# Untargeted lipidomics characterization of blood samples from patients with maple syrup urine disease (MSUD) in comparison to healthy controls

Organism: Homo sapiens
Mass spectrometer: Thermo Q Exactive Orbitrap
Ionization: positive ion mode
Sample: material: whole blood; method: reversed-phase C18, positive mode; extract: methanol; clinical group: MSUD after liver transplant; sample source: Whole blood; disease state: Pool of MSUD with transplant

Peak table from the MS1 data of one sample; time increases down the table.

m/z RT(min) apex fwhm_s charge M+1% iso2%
606.5514 2.73 2.0e5 9 - - -
1462.1364 2.75 3.2e5 5 - - -
866.5857 2.75 2.1e5 6 - - -
728.5559 2.75 2.1e5 6 - - -
124.9998 2.77 2.1e5 25 - - -
936.7490 2.77 2.0e5 11 1 50 -
579.5329 2.77 1.5e5 6 - - -
169.1698 2.79 3.0e5 65 - - -
720.6031 2.81 3.2e5 6 - - -
822.5967 2.83 3.3e5 6 - - -
754.5946 2.83 3.2e5 9 - - -
736.5233 2.83 1.9e5 5 - - -
860.6141 2.83 1.3e5 9 - - -
172.1330 2.83 4.6e4 6 - - -
868.6044 2.85 1.5e5 6 - - -
730.5403 2.87 3.4e5 5 - - -
1452.0941 2.87 2.1e5 5 - - -
227.2001 2.87 6.1e4 10 - - -
137.0960 2.87 5.1e4 65 - - -
269.2471 2.87 4.7e4 7 - - -
756.5889 2.89 3.3e5 7 - - -
868.6525 2.89 3.1e5 6 - - -
763.5464 2.89 2.4e5 4 - - -
818.5682 2.89 1.5e5 5 - - -
212.2005 2.89 8.2e4 6 - - -
144.1381 2.89 5.3e4 9 - - -
1489.0940 2.91 3.3e5 6 - - -
802.5741 2.93 3.3e5 5 - - -
862.6306 2.93 3.2e5 7 1 52 -
820.5818 2.93 2.8e5 4 - - -
668.6171 2.93 2.6e5 5 - - -
848.6887 2.93 2.4e5 12 - - -
892.7219 2.93 1.3e5 14 - - -
329.0052 2.93 1.0e5 117 - - -
854.6747 2.96 2.1e5 5 - - -
944.7534 2.96 1.7e5 16 1 82 -
710.5694 2.96 1.2e5 7 - - -
682.5464 2.96 1.1e5 45 - - -
917.7260 2.96 8.2e4 7 - - -
350.3260 2.96 6.9e4 6 - - -
